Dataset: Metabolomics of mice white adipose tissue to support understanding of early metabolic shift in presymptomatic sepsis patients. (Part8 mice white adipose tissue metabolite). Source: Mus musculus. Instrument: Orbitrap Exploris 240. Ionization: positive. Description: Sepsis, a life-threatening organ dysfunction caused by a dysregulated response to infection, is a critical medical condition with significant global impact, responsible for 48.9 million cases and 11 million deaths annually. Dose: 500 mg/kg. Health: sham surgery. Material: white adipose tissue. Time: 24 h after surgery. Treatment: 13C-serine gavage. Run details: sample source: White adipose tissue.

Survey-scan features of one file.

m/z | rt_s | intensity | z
315.253 | 595 | 7.1e4 | -
314.269 | 596 | 9.8e4 | -
121.101 | 596 | 8.3e4 | -
127.112 | 597 | 1.4e5 | -
256.300 | 597 | 7.9e4 | -
517.777 | 597 | 7.4e4 | -
285.242 | 597 | 3.2e5 | -
412.378 | 597 | 2.7e5 | -
276.290 | 597 | 1.8e5 | -
243.195 | 597 | 1.5e5 | -
356.352 | 597 | 1.4e5 | -
614.448 | 597 | 1.1e5 | -
350.290 | 597 | 8.7e4 | -
356.247 | 597 | 8.4e4 | -
329.211 | 598 | 1.9e5 | -
570.421 | 598 | 1.2e5 | -
526.395 | 599 | 1.5e5 | -
213.185 | 599 | 8.3e4 | -
371.101 | 599 | 4.5e5 | 1
480.157 | 599 | 4.0e5 | 1
445.120 | 599 | 3.7e5 | 1
297.082 | 599 | 3.6e5 | -
223.064 | 599 | 2.2e5 | -
167.055 | 599 | 1.8e5 | -
198.185 | 599 | 9.1e4 | -
289.274 | 599 | 7.7e4 | -
237.221 | 599 | 7.6e4 | -
472.780 | 599 | 7.5e4 | -
139.075 | 599 | 6.9e4 | -
438.343 | 600 | 1.4e5 | -
115.038 | 600 | 1.3e5 | -
482.369 | 600 | 1.2e5 | -
535.335 | 600 | 8.3e4 | -
99.080 | 600 | 7.8e4 | -
287.269 | 600 | 6.6e4 | -
526.293 | 601 | 7.8e4 | -
215.126 | 601 | 7.0e4 | -
287.149 | 601 | 8.8e4 | -
187.096 | 601 | 8.8e4 | -
197.154 | 601 | 8.3e4 | -
323.916 | 601 | 7.3e4 | -
687.243 | 602 | 3.0e5 | 1
566.322 | 602 | 2.2e5 | -
477.301 | 602 | 1.2e5 | -
624.236 | 602 | 9.2e4 | -
213.160 | 602 | 8.0e4 | -
315.134 | 602 | 7.9e4 | -
337.272 | 602 | 7.9e4 | -
507.793 | 602 | 7.7e4 | -
415.211 | 602 | 7.4e4 | -
358.241 | 603 | 1.7e5 | -
619.256 | 603 | 1.5e5 | -
400.342 | 603 | 1.4e5 | -
620.263 | 603 | 1.1e5 | -
221.117 | 603 | 1.0e5 | -
615.455 | 603 | 9.5e4 | -
281.912 | 603 | 8.7e4 | -
183.174 | 603 | 8.6e4 | -
556.442 | 603 | 8.1e4 | -
353.230 | 603 | 3.3e5 | -
294.240 | 603 | 3.1e5 | -
502.293 | 603 | 2.5e5 | -
367.251 | 603 | 2.3e5 | -
549.416 | 603 | 2.2e5 | -
502.329 | 603 | 1.7e5 | -
359.243 | 603 | 1.1e5 | -
348.275 | 603 | 9.3e4 | -
163.075 | 603 | 9.1e4 | -
249.206 | 603 | 8.2e4 | -
479.371 | 603 | 8.2e4 | -
467.875 | 603 | 8.1e4 | -
297.279 | 603 | 8.1e4 | -
601.374 | 603 | 8.0e4 | -
548.452 | 603 | 7.4e4 | -
136.990 | 603 | 7.2e4 | -
434.852 | 603 | 6.7e4 | -
649.303 | 604 | 1.1e5 | -
398.232 | 604 | 8.8e4 | -
478.293 | 605 | 3.3e5 | -
309.240 | 605 | 1.1e5 | -
97.065 | 605 | 1.0e5 | -
609.881 | 605 | 9.7e4 | -
255.158 | 605 | 8.4e4 | -
244.227 | 605 | 7.5e4 | -
716.437 | 605 | 7.4e4 | -
472.780 | 605 | 7.3e4 | -
139.075 | 605 | 6.9e4 | -
397.271 | 606 | 1.0e5 | -
85.101 | 606 | 7.9e4 | -
70.065 | 606 | 7.6e4 | -
495.224 | 606 | 6.7e4 | -
285.206 | 607 | 7.5e4 | -
121.954 | 607 | 7.1e4 | -
199.126 | 607 | 7.0e4 | -
682.598 | 607 | 6.8e4 | -
360.363 | 608 | 1.6e5 | -
469.362 | 608 | 8.3e4 | -
549.918 | 609 | 1.2e5 | -
193.122 | 609 | 7.3e4 | -
250.214 | 609 | 1.7e5 | -
98.079 | 609 | 8.1e4 | -
481.817 | 609 | 7.3e4 | -
415.211 | 609 | 6.9e4 | -
343.296 | 610 | 7.5e4 | -
185.154 | 610 | 7.3e4 | -
289.274 | 611 | 8.4e4 | -
319.284 | 611 | 7.8e4 | -
281.247 | 611 | 1.4e5 | -
469.295 | 611 | 8.4e4 | -
700.264 | 611 | 7.3e4 | -
684.203 | 611 | 6.6e4 | -
299.258 | 612 | 8.0e5 | 1
313.274 | 612 | 4.9e5 | 1
244.191 | 612 | 8.3e4 | -
380.337 | 612 | 8.2e4 | -
321.240 | 613 | 1.4e5 | -
630.479 | 613 | 7.8e4 | -
237.221 | 613 | 7.1e4 | -
190.988 | 613 | 7.1e4 | -
565.855 | 613 | 1.1e5 | -
586.453 | 613 | 7.8e4 | -
397.271 | 613 | 6.9e4 | -
387.322 | 614 | 1.1e5 | -
542.426 | 614 | 8.2e4 | -
315.253 | 614 | 8.1e4 | -
135.117 | 614 | 8.0e4 | -
619.527 | 614 | 6.7e4 | -
701.409 | 615 | 1.3e5 | -
498.400 | 615 | 8.7e4 | -
532.710 | 615 | 7.7e4 | -
261.242 | 615 | 5.6e5 | -
521.829 | 615 | 1.1e5 | -
254.248 | 615 | 7.1e4 | -
495.224 | 615 | 7.0e4 | -
88.022 | 615 | 7.0e4 | -
172.170 | 615 | 6.9e4 | -
163.112 | 615 | 6.6e4 | -
320.316 | 616 | 2.2e5 | -
283.225 | 616 | 1.1e5 | -
383.246 | 616 | 8.6e4 | -
97.101 | 616 | 7.9e4 | -
153.127 | 616 | 7.8e4 | -
103.050 | 616 | 7.1e4 | -
568.340 | 617 | 1.8e5 | 1
303.289 | 617 | 1.6e5 | -
225.185 | 617 | 9.3e4 | -
427.210 | 617 | 8.6e4 | -
154.123 | 617 | 7.7e4 | -
213.160 | 617 | 7.6e4 | -
199.133 | 617 | 6.7e4 | -
363.172 | 617 | 7.1e5 | 1
385.154 | 617 | 3.9e5 | 1
394.214 | 617 | 1.5e5 | -
281.210 | 617 | 8.8e4 | -
67.054 | 617 | 7.9e4 | -
283.263 | 618 | 4.0e5 | 1
305.269 | 618 | 1.6e5 | -
311.295 | 618 | 1.5e5 | -
135.080 | 618 | 9.8e4 | -
325.235 | 619 | 3.1e5 | -
326.269 | 619 | 2.1e5 | -
265.253 | 619 | 8.7e4 | -
187.133 | 619 | 7.6e4 | -
113.096 | 619 | 7.3e4 | -
87.084 | 619 | 2.2e5 | -
521.326 | 619 | 1.2e5 | -
303.253 | 619 | 9.4e4 | -
590.426 | 619 | 7.6e4 | -
615.455 | 619 | 6.7e4 | -
527.403 | 620 | 1.8e5 | 1
163.075 | 620 | 6.6e4 | -
544.340 | 621 | 5.8e5 | 1
399.272 | 621 | 1.1e5 | -
268.227 | 621 | 7.4e4 | -
177.956 | 621 | 6.7e4 | -
370.295 | 621 | 3.1e5 | -
446.802 | 621 | 8.5e4 | -
546.400 | 621 | 7.8e4 | -
527.904 | 622 | 1.0e5 | -
318.264 | 622 | 8.8e4 | -
300.290 | 622 | 8.3e4 | -
556.442 | 622 | 7.0e4 | -
804.489 | 622 | 6.7e4 | -
458.348 | 623 | 1.2e5 | -
190.988 | 623 | 7.7e4 | -
315.134 | 623 | 7.4e4 | -
233.175 | 623 | 6.7e4 | -
414.321 | 623 | 1.7e5 | -
371.299 | 623 | 9.7e4 | -
502.374 | 623 | 8.7e4 | -
485.356 | 623 | 8.3e4 | -
121.954 | 623 | 6.7e4 | -
143.070 | 624 | 9.5e4 | -
543.841 | 624 | 8.2e4 | -
570.356 | 624 | 2.2e5 | -
542.322 | 624 | 1.7e5 | -
136.990 | 624 | 8.2e4 | -
313.310 | 624 | 7.0e4 | -
463.342 | 625 | 1.2e5 | -
197.154 | 626 | 8.2e4 | -
517.778 | 626 | 7.7e4 | -
300.262 | 626 | 7.6e4 | -
141.001 | 626 | 7.1e4 | -
440.267 | 626 | 7.5e4 | -
200.164 | 627 | 6.6e4 | -
471.236 | 628 | 6.5e5 | 1
364.342 | 628 | 6.3e5 | 1
347.316 | 628 | 2.1e5 | -
579.361 | 628 | 9.2e4 | -
337.272 | 628 | 7.4e4 | -
253.143 | 628 | 7.1e4 | -
371.101 | 628 | 5.8e5 | 1
444.299 | 628 | 4.4e5 | -
449.254 | 628 | 3.8e5 | 1
487.210 | 628 | 2.5e5 | -
403.127 | 628 | 1.2e5 | -
441.330 | 629 | 1.0e5 | -
631.393 | 629 | 8.8e4 | -
89.964 | 629 | 6.9e4 | -
776.573 | 630 | 1.1e5 | -
99.044 | 630 | 9.2e4 | -
70.073 | 630 | 7.6e4 | -
70.065 | 630 | 7.8e4 | -
84.044 | 630 | 7.2e4 | -
197.117 | 630 | 6.9e4 | -
228.232 | 631 | 4.2e5 | 1
505.390 | 631 | 1.4e5 | 2
415.211 | 631 | 7.6e4 | -
206.988 | 631 | 7.4e4 | -
716.437 | 631 | 7.0e4 | -
89.085 | 632 | 7.4e4 | -
199.126 | 632 | 7.2e4 | -
314.269 | 632 | 1.9e5 | -
103.075 | 632 | 6.8e4 | -
631.895 | 633 | 8.2e4 | -
246.178 | 633 | 6.6e4 | -
115.039 | 634 | 1.5e5 | -
111.080 | 634 | 9.3e4 | -
644.494 | 634 | 3.4e5 | -
279.232 | 634 | 1.6e5 | -
564.359 | 634 | 8.2e4 | -
213.185 | 634 | 8.0e4 | -
85.101 | 634 | 7.8e4 | -
172.170 | 634 | 7.6e4 | -
469.329 | 634 | 6.6e4 | -
600.468 | 635 | 4.6e5 | 1
291.195 | 635 | 8.0e4 | -
609.881 | 635 | 8.0e4 | -
408.368 | 636 | 7.1e5 | 1
531.237 | 636 | 1.6e5 | -
384.193 | 636 | 1.3e5 | -
413.324 | 636 | 8.9e4 | -
361.222 | 636 | 7.5e4 | -
571.429 | 636 | 6.8e4 | -
546.355 | 637 | 7.7e5 | 1
556.442 | 637 | 5.8e5 | 1
379.238 | 637 | 5.1e5 | 1
515.263 | 637 | 4.1e5 | 1
493.281 | 637 | 3.5e5 | 1
250.086 | 637 | 3.1e5 | -
496.340 | 637 | 2.2e5 | -
241.216 | 637 | 2.1e5 | -
362.211 | 637 | 1.6e5 | -
391.342 | 637 | 1.3e5 | -
457.400 | 637 | 1.1e5 | -
481.817 | 637 | 9.7e4 | -
572.453 | 637 | 9.4e4 | -
223.206 | 637 | 9.2e4 | -
258.243 | 637 | 8.8e4 | -
192.008 | 637 | 7.4e4 | -
185.154 | 637 | 7.3e4 | -
469.295 | 637 | 7.1e4 | -
119.086 | 637 | 6.8e4 | -
97.101 | 638 | 1.0e5 | -
135.080 | 638 | 9.9e4 | -
223.169 | 638 | 9.7e4 | -
679.341 | 638 | 7.0e4 | -
615.456 | 638 | 9.2e4 | -
142.123 | 638 | 8.7e4 | -
98.079 | 638 | 8.6e4 | -
543.842 | 638 | 7.8e4 | -
154.123 | 638 | 7.0e4 | -
194.115 | 639 | 6.0e5 | -
320.279 | 639 | 3.2e5 | -
188.128 | 639 | 2.4e5 | -
211.206 | 639 | 2.1e5 | -
334.295 | 639 | 9.4e4 | -
93.070 | 639 | 7.7e4 | -
341.209 | 640 | 4.5e5 | 1
173.117 | 640 | 2.6e5 | -
469.393 | 640 | 1.5e5 | -
352.246 | 640 | 1.2e5 | -
771.476 | 640 | 1.1e5 | -
187.133 | 640 | 1.0e5 | -
535.335 | 640 | 9.4e4 | -
346.276 | 640 | 9.1e4 | -
269.211 | 640 | 8.2e4 | -
522.753 | 640 | 8.0e4 | -
327.078 | 640 | 7.5e4 | -
237.185 | 640 | 7.2e4 | -
749.965 | 640 | 1.1e5 | -
200.128 | 640 | 9.6e4 | -
143.107 | 640 | 6.9e4 | -
454.767 | 640 | 6.9e4 | -
127.075 | 640 | 6.8e4 | -
210.110 | 640 | 6.7e4 | -
776.573 | 641 | 1.2e5 | -
495.224 | 641 | 7.7e4 | -
760.464 | 641 | 6.9e4 | -
137.096 | 642 | 8.6e4 | -
422.311 | 642 | 7.1e4 | -
749.463 | 642 | 1.3e5 | -
326.147 | 642 | 6.6e4 | -
727.450 | 643 | 2.2e5 | 2
732.547 | 643 | 2.1e5 | -
261.221 | 643 | 1.8e5 | -
84.044 | 643 | 8.2e4 | -
557.348 | 643 | 7.9e4 | -
225.185 | 643 | 7.9e4 | -
125.032 | 643 | 7.4e4 | -
705.437 | 644 | 3.2e5 | 2
688.521 | 644 | 2.6e5 | -
401.338 | 644 | 1.8e5 | -
457.350 | 644 | 1.4e5 | -
564.359 | 644 | 8.5e4 | -
257.247 | 644 | 7.9e4 | -
190.988 | 644 | 7.1e4 | -
491.309 | 644 | 6.8e4 | -
559.289 | 644 | 1.4e5 | -
258.215 | 644 | 7.7e4 | -
471.796 | 644 | 7.2e4 | -
253.180 | 645 | 8.0e4 | -
267.231 | 645 | 7.7e4 | -
469.296 | 645 | 7.6e4 | -
237.221 | 645 | 7.4e4 | -
518.813 | 646 | 9.1e4 | -
587.868 | 646 | 8.5e4 | -
479.371 | 646 | 7.5e4 | -
683.424 | 646 | 3.6e5 | 2
645.498 | 646 | 1.3e5 | -
139.075 | 646 | 8.9e4 | -
106.086 | 646 | 6.8e4 | -
483.377 | 647 | 1.1e5 | -
291.195 | 647 | 8.9e4 | -
679.341 | 647 | 8.7e4 | -
337.272 | 648 | 7.1e4 | -
661.411 | 648 | 5.4e5 | 2
319.284 | 649 | 8.4e4 | -
369.428 | 649 | 1.1e5 | -
760.542 | 649 | 8.1e4 | -
653.406 | 649 | 7.9e4 | -
184.133 | 649 | 7.4e4 | -
639.398 | 650 | 6.4e5 | 2
512.416 | 650 | 5.8e5 | 1
576.378 | 651 | 3.7e5 | 1
512.795 | 651 | 9.6e4 | -
631.393 | 651 | 8.0e4 | -
719.703 | 651 | 7.9e4 | -
70.073 | 651 | 6.8e4 | -
229.143 | 651 | 6.7e4 | -
683.293 | 651 | 6.7e5 | -
336.326 | 651 | 3.5e5 | 1
507.369 | 651 | 1.2e5 | -
255.158 | 651 | 8.6e4 | -
152.969 | 651 | 7.3e4 | -
446.802 | 651 | 7.2e4 | -
197.117 | 651 | 6.6e4 | -
468.389 | 652 | 5.3e5 | -
699.267 | 652 | 2.8e5 | -
358.308 | 652 | 1.1e5 | -
716.516 | 652 | 8.5e4 | -
193.122 | 652 | 8.4e4 | -
336.311 | 652 | 7.5e4 | -
246.178 | 652 | 7.4e4 | -
135.117 | 652 | 6.7e4 | -
196.126 | 652 | 6.6e4 | -
609.881 | 652 | 6.6e4 | -
661.312 | 653 | 2.7e5 | -
380.337 | 653 | 1.7e5 | -
424.363 | 653 | 3.4e5 | -
472.780 | 653 | 1.0e5 | -
565.855 | 653 | 8.3e4 | -
193.143 | 653 | 8.1e4 | -
97.101 | 653 | 7.5e4 | -
368.425 | 654 | 3.3e5 | -
463.342 | 654 | 1.6e5 | 2
89.964 | 654 | 7.7e4 | -
347.125 | 654 | 7.2e4 | -
441.330 | 655 | 2.1e5 | -
691.350 | 655 | 1.6e5 | -
363.311 | 655 | 8.2e4 | -
580.416 | 655 | 1.3e5 | -
291.232 | 655 | 1.1e5 | -
229.143 | 655 | 7.2e4 | -
702.537 | 656 | 7.4e4 | -
528.768 | 656 | 7.4e4 | -
213.160 | 657 | 8.7e4 | -
136.990 | 657 | 7.9e4 | -
518.813 | 657 | 6.9e4 | -
540.447 | 657 | 4.4e5 | 1
